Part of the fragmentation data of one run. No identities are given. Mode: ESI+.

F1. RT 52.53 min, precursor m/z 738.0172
70.970,3
88.121,5
102.131,100
103.137,2
184.051,6
357.923,4
378.762,3
385.698,7
399.861,3
401.023,2
426.695,8
427.753,9
429.255,4
434.093,3
439.841,3
469.711,13
470.114,2
501.013,4
511.937,10
512.428,2
526.088,3
526.919,7
553.133,3
553.867,16
585.812,4
606.104,4
617.695,2
655.177,3

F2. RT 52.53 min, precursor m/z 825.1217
88.106,100
239.277,11
356.953,9
400.848,12
469.850,20
511.574,11
511.997,13
525.142,9
526.038,11
526.770,14
550.692,12
551.508,60
552.978,20
553.903,38
554.360,49
558.166,14
568.279,9
579.605,13
585.465,11
586.072,12
590.551,10
617.455,10
626.350,17
651.282,11
683.811,14
698.074,15
699.320,12
735.314,10

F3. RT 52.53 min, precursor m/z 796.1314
88.039,33
101.891,27
183.943,21
359.207,15
414.052,15
429.692,16
436.865,16
481.389,15
484.951,15
508.150,20
513.563,19
517.811,17
548.814,35
553.774,64
554.872,21
555.973,35
561.435,22
577.099,30
586.868,17
587.858,100
589.956,25
628.565,25
647.259,24
669.117,16
739.456,16
757.348,16
773.283,29
781.850,37

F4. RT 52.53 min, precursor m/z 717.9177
184.021,100
284.115,23
311.052,13
356.681,16
388.066,14
416.808,11
425.664,18
428.499,13
429.799,18
443.729,28
444.533,18
471.986,20
499.885,15
512.729,41
513.897,17
524.546,24
525.348,17
528.995,14
547.357,12
552.679,17
564.917,12
566.948,21
571.194,13
581.993,17
608.901,33
659.080,30
701.022,22
701.914,16

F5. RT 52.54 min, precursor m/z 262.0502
56.929,12
69.027,5
74.026,7
84.990,5
91.027,7
95.084,8
99.064,38
104.941,6
111.047,7
121.143,7
135.085,16
149.040,6
149.989,9
158.877,34
159.933,43
162.026,10
167.082,6
173.032,9
174.126,6
177.950,100
185.123,5
190.097,15
191.216,9
206.028,6
208.203,6
216.847,10
217.811,26
220.063,11

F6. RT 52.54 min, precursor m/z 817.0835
86.018,6
124.901,5
158.176,6
184.043,100
219.153,11
297.164,5
357.025,8
383.776,5
396.253,7
430.860,7
433.867,5
456.103,9
478.274,6
509.987,13
517.140,5
525.869,6
527.081,6
548.860,5
551.942,24
552.281,11
561.789,6
563.091,14
615.104,5
620.783,8
692.957,5
756.920,6
757.403,6
799.100,6

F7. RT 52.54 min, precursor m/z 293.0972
55.008,4
57.008,9
58.970,11
81.017,5
83.028,8
85.119,4
95.066,9
97.000,4
101.064,100
107.039,5
109.082,8
111.074,4
119.015,4
121.113,5
123.002,88
124.985,5
149.008,26
151.004,6
165.155,4
173.214,7
177.046,6
196.964,10
225.050,4
237.080,16
250.990,7
257.119,5
265.143,4
275.210,9

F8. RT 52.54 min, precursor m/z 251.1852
58.972,70
59.996,24
88.051,23
95.128,6
98.978,17
101.049,25
102.124,100
121.125,6
135.106,7
146.119,6
148.876,12
149.947,13
152.005,8
163.916,6
168.139,5
174.999,7
183.007,5
191.939,13
195.934,36
206.031,17
208.056,10
217.198,6
219.972,5
222.139,7
223.784,11
224.108,8
234.211,35
235.099,51

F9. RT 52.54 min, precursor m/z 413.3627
57.000,8
71.025,15
87.069,6
89.078,6
97.066,5
98.104,3
101.049,11
102.131,100
109.075,4
111.032,10
121.017,6
129.064,20
138.112,8
146.978,10
160.911,3
217.221,6
218.979,4
220.863,4
249.169,9
255.169,5
269.023,4
297.676,4
301.278,3
354.792,5
355.733,22
356.901,9
357.831,23
395.175,9

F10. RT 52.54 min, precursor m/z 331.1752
55.033,5
56.931,16
69.008,5
71.084,10
72.953,5
80.993,14
83.067,7
88.018,6
91.006,13
92.014,7
97.115,4
98.942,100
102.012,4
109.145,9
111.040,4
142.055,5
147.105,4
149.108,11
149.881,4
161.134,6
163.071,5
177.103,5
222.914,5
228.981,18
242.132,5
257.130,4
271.021,17
313.190,9

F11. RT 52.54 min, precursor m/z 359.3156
54.940,9
57.007,14
67.053,4
68.982,4
71.029,12
73.019,5
75.091,3
81.060,13
83.063,13
85.018,13
88.032,4
95.057,11
96.934,11
98.979,100
100.055,38
109.033,8
122.938,2
148.964,4
177.120,4
178.099,3
225.939,2
226.276,3
269.228,3
270.184,13
289.185,3
316.960,2
341.235,30

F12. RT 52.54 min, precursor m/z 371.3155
71.046,11
73.021,100
73.976,14
74.970,22
88.049,14
90.962,86
92.037,18
95.104,14
100.967,18
110.956,28
112.049,16
129.025,27
130.072,16
147.005,24
148.885,15
151.068,14
168.987,12
187.133,13
268.990,13
270.827,14
284.940,60
286.003,15
286.743,53
287.086,75
303.005,12
354.964,18
355.402,14
357.165,71

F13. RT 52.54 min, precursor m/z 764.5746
86.089,5
102.141,46
123.019,3
124.986,5
184.091,100
203.124,2
264.207,4
385.858,2
400.266,2
562.058,3
567.141,3
577.318,2
578.619,2
598.071,4
625.476,9
625.881,4
679.615,9

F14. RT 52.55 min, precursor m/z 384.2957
57.018,32
59.011,89
68.994,16
70.938,16
88.087,13
97.125,33
111.086,30
117.021,20
122.102,8
123.119,25
127.859,9
143.033,9
154.849,9
175.087,9
198.028,14
202.132,13
212.231,20
268.142,12
283.160,9
321.239,18
325.282,9
327.982,12
328.315,8
338.362,25
355.777,9
356.656,100
366.335,8
367.278,23

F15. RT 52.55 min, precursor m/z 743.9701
102.095,30
184.047,100
287.208,56
392.187,21
401.875,15
403.839,22
414.711,14
429.077,18
430.937,21
436.358,14
457.816,37
472.364,28
494.748,14
499.854,21
501.818,16
507.814,14
511.653,19
513.809,26
514.774,26
515.149,23
540.585,19
540.910,28
541.912,28
574.738,24
623.677,16
624.148,23
646.593,13
674.791,21

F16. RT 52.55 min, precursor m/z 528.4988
59.966,3
85.011,4
88.018,12
102.133,100
104.005,21
105.089,4
144.971,3
172.964,4
184.022,19
185.093,5
202.944,4
291.819,3
301.103,3
334.231,6
338.361,2
369.299,21
376.137,3
384.807,3
390.315,5
397.253,2
400.759,3
411.063,7
414.661,8
454.687,7
501.132,3
512.549,3
513.448,3
515.213,3

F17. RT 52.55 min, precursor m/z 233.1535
56.988,100
59.010,44
69.064,21
70.949,11
81.084,15
91.032,11
95.026,24
97.024,12
105.027,31
107.021,20
118.884,10
121.044,31
131.171,10
133.006,12
135.097,14
147.065,14
149.014,28
159.003,23
162.982,18
170.896,9
173.109,15
177.017,40
177.914,11
187.188,26
190.909,35
200.981,8
214.853,18
215.186,17

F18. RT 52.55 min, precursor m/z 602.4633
67.008,8
69.006,5
79.013,7
80.962,12
89.085,5
95.130,7
96.112,11
102.085,100
123.012,7
151.091,7
264.090,5
266.179,6
268.150,7
311.181,6
364.958,5
385.064,5
412.710,25
442.145,7
443.080,5
455.005,20
468.739,5
469.900,5
484.733,7
511.329,5
512.272,6
539.361,6
546.463,6
567.393,6

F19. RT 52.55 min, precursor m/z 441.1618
85.088,2
88.041,5
99.078,100
109.087,3
123.098,2
139.147,3
158.986,2
162.980,2
180.979,3
284.244,2
352.079,40
354.921,2
355.365,4
370.891,13
384.781,3
398.758,10
423.098,4

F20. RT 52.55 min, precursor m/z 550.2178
149.053,3
221.169,6
222.115,5
223.143,6
224.945,4
226.032,5
227.104,3
227.928,3
239.126,7
240.104,8
241.128,11
296.060,3
297.219,3
298.173,3
300.031,3
301.000,3
301.847,3
356.922,21
370.033,3
371.095,3
372.181,5
384.787,100
426.867,65
467.807,2
468.901,33
510.660,8
510.996,8

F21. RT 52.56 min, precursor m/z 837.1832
86.069,25
184.086,84
225.062,28
356.001,42
357.044,49
359.287,23
360.021,34
424.847,37
466.934,63
467.798,52
470.653,58
481.068,35
482.663,28
496.733,34
509.684,64
510.027,38
524.836,50
526.190,33
551.578,37
552.112,100
583.730,22
584.044,29
635.038,22
651.608,24
739.350,24
765.099,32
776.423,26
778.744,39

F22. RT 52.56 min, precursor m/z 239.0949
44.923,83
54.951,28
56.968,96
58.970,33
69.062,79
70.050,23
71.050,33
72.994,54
73.947,36
91.027,70
92.010,34
97.118,44
100.095,28
102.140,89
103.056,88
105.915,41
132.936,43
149.119,33
151.976,24
155.875,35
158.061,33
179.864,28
193.214,24
193.988,31
197.966,45
212.058,40
221.890,100
222.258,88

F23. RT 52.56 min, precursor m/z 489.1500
62.065,9
71.040,15
74.082,25
75.008,15
91.098,30
102.123,48
104.920,94
108.964,10
122.993,39
163.093,13
212.953,12
225.087,18
227.278,14
274.239,12
316.046,10
321.138,12
328.191,11
347.097,18
377.347,10
392.941,16
400.931,53
401.349,17
411.016,42
411.394,22
418.281,14
419.060,100
429.237,15
447.207,17

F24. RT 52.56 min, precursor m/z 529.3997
88.023,2
102.067,100
104.030,26
183.981,32
411.086,2
511.457,3

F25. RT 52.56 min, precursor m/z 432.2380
56.942,5
68.925,10
74.065,6
82.959,8
85.066,3
88.065,23
98.916,7
107.136,4
111.020,8
119.053,100
123.053,8
135.130,47
150.077,5
159.123,6
161.181,4
167.211,3
206.240,3
300.013,3
301.168,5
326.809,10
345.875,7
358.990,7
360.978,6
361.891,19
386.309,6
405.335,3
415.251,12
423.852,5

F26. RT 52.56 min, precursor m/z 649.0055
335.816,38
357.354,35
371.805,55
381.024,37
398.930,52
413.703,34
423.030,71
438.222,87
439.876,44
441.037,42
456.008,100
456.349,63
464.755,45
465.197,82
480.032,52
482.765,85
483.197,60
497.884,78
506.830,64
521.893,100
524.915,48
525.567,45
548.976,94
549.722,60
554.090,34
556.912,47
589.102,64
639.627,39

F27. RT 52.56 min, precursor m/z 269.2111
54.940,32
56.971,10
68.963,8
70.927,2
81.022,5
83.035,6
84.944,2
95.092,2
97.084,5
99.049,100
109.053,3
213.012,4
251.138,3

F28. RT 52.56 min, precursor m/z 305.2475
55.000,3
57.038,3
68.989,39
81.081,5
88.082,3
99.059,17
111.094,100
113.031,10
135.132,3
142.872,5
143.190,2
159.947,2
178.138,2
199.014,6
215.016,4
225.065,2

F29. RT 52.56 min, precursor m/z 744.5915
86.108,7
88.111,3
175.012,3
184.059,100
271.283,3
312.189,3
329.305,3
357.282,4
412.724,5
455.528,4
471.108,3
496.853,4
497.762,9
511.564,3
512.747,10
513.073,5
517.693,4
527.872,2
538.991,3
539.918,11
541.600,3
560.828,3
562.929,4
567.611,4
570.436,3
593.877,4
603.584,40
621.872,14

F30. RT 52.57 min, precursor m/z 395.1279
58.987,32
68.928,26
83.959,13
85.079,21
88.087,23
94.984,23
99.008,31
104.996,32
120.933,100
123.108,13
133.151,20
159.009,14
163.077,14
197.056,55
224.959,52
229.093,13
265.270,14
294.324,11
296.866,15
300.862,53
307.078,40
316.796,31
317.119,28
335.006,21
350.419,29
351.224,40
352.902,13
363.200,18

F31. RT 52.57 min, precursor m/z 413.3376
57.051,5
71.023,9
80.927,3
82.986,7
85.027,18
88.085,7
102.127,100
106.943,7
111.123,22
114.979,5
129.084,5
147.014,7
149.067,3
170.096,3
186.104,3
189.140,5
233.005,3
249.200,9
277.179,5
295.199,3
315.178,3
350.991,3
355.103,5
355.700,3
357.406,3
357.877,10
377.362,3
395.131,10

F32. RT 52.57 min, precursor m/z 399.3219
54.947,29
56.967,94
58.906,7
70.992,90
83.023,51
88.029,66
89.061,5
99.008,16
101.101,62
111.020,88
121.088,8
129.108,60
143.061,7
147.056,23
175.021,5
187.066,7
199.012,100
213.125,40
242.818,12
247.304,6
255.257,13
299.104,37
341.113,5
355.854,8
357.077,10
357.728,35
372.163,6
375.817,5

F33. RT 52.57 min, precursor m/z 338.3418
54.964,18
56.987,100
58.895,20
69.049,22
70.993,35
83.010,30
83.988,35
88.113,41
97.007,29
100.030,43
100.959,19
102.114,24
109.148,26
121.066,18
123.031,21
137.109,24
149.097,36
164.105,21
165.137,34
182.217,23
192.937,17
209.218,27
210.172,35
213.000,26
231.135,23
249.181,48
267.153,35
276.760,20

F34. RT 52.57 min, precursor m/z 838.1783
102.097,100
103.025,3
183.928,9
226.010,3
360.968,3
401.127,3
417.925,3
424.708,4
426.203,4
427.029,7
434.867,2
438.932,3
442.783,3
468.761,8
483.482,4
510.742,2
511.152,7
518.856,3
525.848,10
526.542,3
552.844,17
553.208,6
558.018,5
563.595,5
564.689,2
584.876,12
633.875,4
652.984,5

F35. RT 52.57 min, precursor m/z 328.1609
56.999,4
68.945,4
71.042,3
73.014,6
83.068,2
85.020,6
88.044,3
91.029,9
98.993,18
102.122,6
111.153,2
153.163,4
221.129,83
224.995,31
226.061,2
227.202,5
233.921,2
238.282,3
239.028,100
241.097,2
244.001,2
282.031,2

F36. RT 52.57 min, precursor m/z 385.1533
72.990,29
73.985,11
91.027,16
99.076,10
102.060,8
149.050,21
166.962,11
169.038,16
220.963,36
223.053,56
224.845,39
225.165,43
226.091,34
227.025,100
228.976,26
239.098,31
240.160,17
240.899,22
241.252,16
257.194,9
296.816,14
297.219,16
297.992,16
299.162,11
300.887,49
315.064,8
327.116,8
358.853,18

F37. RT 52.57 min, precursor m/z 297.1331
42.912,5
54.923,29
57.002,26
69.037,16
72.983,29
74.994,8
83.075,14
85.028,9
86.927,4
90.973,18
93.013,17
95.092,5
97.117,17
109.057,9
111.073,7
121.020,6
133.106,5
135.119,5
195.039,4
199.071,6
225.124,35
226.074,22
227.100,100
228.066,4
228.981,14
279.328,5
281.046,13
282.988,15

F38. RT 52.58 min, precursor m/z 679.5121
82.908,6
87.991,7
148.839,5
173.147,5
191.172,6
195.073,7
209.071,5
210.139,15
224.144,11
227.132,7
299.040,7
338.985,9
371.290,17
401.974,8
457.821,7
481.731,8
491.393,7
511.344,21
514.020,21
527.967,9
552.371,12
555.999,18
593.943,7
605.574,5
619.060,9
619.414,12
661.448,100
661.963,11

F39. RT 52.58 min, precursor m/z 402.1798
56.957,20
71.014,66
85.097,18
92.958,19
148.840,51
155.144,18
168.053,23
168.953,20
222.081,26
223.151,37
224.134,34
224.994,37
227.042,100
227.936,51
240.005,53
241.242,22
241.984,17
282.306,20
296.101,16
296.715,25
297.036,15
297.350,18
298.136,84
300.060,29
302.077,26
320.970,25
385.262,21
387.106,38

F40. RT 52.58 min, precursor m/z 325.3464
55.002,13
56.975,100
58.938,18
59.967,15
69.002,61
71.051,50
74.916,8
81.032,23
85.061,32
86.115,14
95.074,36
97.093,33
99.092,12
102.053,13
111.008,28
121.109,11
125.118,15
132.984,9
135.013,23
174.957,12
183.007,12
191.064,9
205.106,8
219.140,10
254.893,12
269.212,10
289.067,10
307.341,12

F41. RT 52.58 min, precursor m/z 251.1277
40.918,3
56.947,13
58.946,100
95.125,10
99.035,22
105.086,3
109.134,3
117.042,5
120.058,7
121.093,4
149.008,26
152.990,9
163.056,4
175.186,3
191.246,3
195.149,3
233.056,12

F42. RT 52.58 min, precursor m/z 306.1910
57.033,4
71.917,3
73.003,8
85.114,3
88.107,43
88.871,3
99.046,100
102.025,4
104.902,3
108.110,4
109.045,3
113.005,5
114.904,3
136.094,5
137.132,4
156.934,4
164.209,6
164.805,3
201.062,3
204.036,4
208.076,3
220.124,4
227.817,4
235.988,4
264.104,8
270.262,4
271.043,8
289.088,6

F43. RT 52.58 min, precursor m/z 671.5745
74.028,23
81.014,36
102.097,55
108.970,17
149.156,16
165.932,18
188.140,16
203.090,24
227.237,20
271.250,27
303.220,100
303.783,25
328.883,17
356.137,23
369.390,67
371.366,19
399.729,37
427.060,18
468.977,17
477.869,38
519.889,38
520.944,46
539.517,18
545.660,24
560.416,21
587.654,52
653.484,49
653.885,19

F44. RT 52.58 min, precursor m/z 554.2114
102.086,7
166.972,3
168.044,4
221.067,9
223.027,12
224.980,7
226.973,9
239.091,6
239.966,4
241.137,10
242.938,4
284.947,3
300.954,3
355.021,8
357.000,5
358.247,4
370.966,4
372.857,4
385.012,14
385.788,100
426.873,22
427.701,30
428.094,14
453.311,8
453.894,4
469.770,40
511.962,19
522.018,3

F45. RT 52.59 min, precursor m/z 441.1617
58.981,30
60.018,9
88.114,100
99.049,78
99.984,17
102.096,32
111.052,4
117.008,5
175.068,7
233.156,4
257.790,5
262.793,6
266.282,4
351.991,7
353.020,16
353.382,13
356.847,4
357.760,34
358.236,13
367.210,4
371.406,12
371.858,51
372.260,10
382.330,13
385.964,6
399.873,14
403.816,4
414.154,4

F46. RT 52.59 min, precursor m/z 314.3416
54.950,74
56.956,8
69.083,3
71.042,3
79.006,5
81.001,37
88.061,3
91.094,100
92.111,65
99.049,9
99.958,2
111.025,2
148.972,42
149.988,35
153.035,6
224.195,2
225.136,86
226.064,5

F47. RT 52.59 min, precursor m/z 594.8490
143.009,41
212.885,43
271.341,36
356.440,35
356.887,99
384.812,43
386.876,100
400.901,46
401.216,33
404.264,25
412.738,59
413.485,35
428.210,87
428.722,44
442.651,51
443.352,38
443.692,84
447.232,29
452.522,35
471.284,35
484.562,43
499.024,40
499.756,96
501.137,28
505.906,28
512.878,97
577.249,41
579.418,48

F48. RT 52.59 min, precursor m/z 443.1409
56.938,5
71.020,9
121.085,5
139.118,13
149.099,3
185.114,30
203.123,100
239.044,3
240.045,3
315.296,4

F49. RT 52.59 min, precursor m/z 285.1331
54.910,36
56.996,67
63.015,25
71.054,40
81.055,16
82.985,10
85.094,17
88.054,63
89.077,31
90.096,13
95.045,20
97.052,10
99.051,79
109.016,15
112.995,13
116.961,10
121.026,12
123.120,16
125.066,20
142.154,82
143.169,57
144.110,100
174.978,14
213.042,19
225.162,11
266.953,14
269.057,45
270.931,28

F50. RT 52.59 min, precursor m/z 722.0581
89.064,100
95.076,15
102.092,57
212.751,17
257.017,26
332.162,17
334.197,14
396.126,13
427.851,16
440.098,13
440.797,32
442.809,30
470.030,14
497.665,14
506.184,20
525.218,15
526.729,25
529.036,16
537.028,22
547.066,17
567.543,16
569.733,28
571.765,32
610.224,17
622.237,15
631.271,18
687.442,15
687.756,16

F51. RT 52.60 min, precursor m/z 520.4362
74.055,10
88.064,69
88.962,10
103.957,60
123.146,6
130.126,8
149.006,5
184.034,100
227.196,5
228.146,7
232.861,5
264.276,20
266.223,5
299.042,13
299.860,14
300.324,5
319.280,6
324.973,4
355.402,11
385.852,7
429.878,7
435.172,8
456.945,5
485.397,6
488.529,6
501.986,14
502.308,6
503.268,11

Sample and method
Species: Homo sapiens
MS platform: Orbitrap Eclipse
This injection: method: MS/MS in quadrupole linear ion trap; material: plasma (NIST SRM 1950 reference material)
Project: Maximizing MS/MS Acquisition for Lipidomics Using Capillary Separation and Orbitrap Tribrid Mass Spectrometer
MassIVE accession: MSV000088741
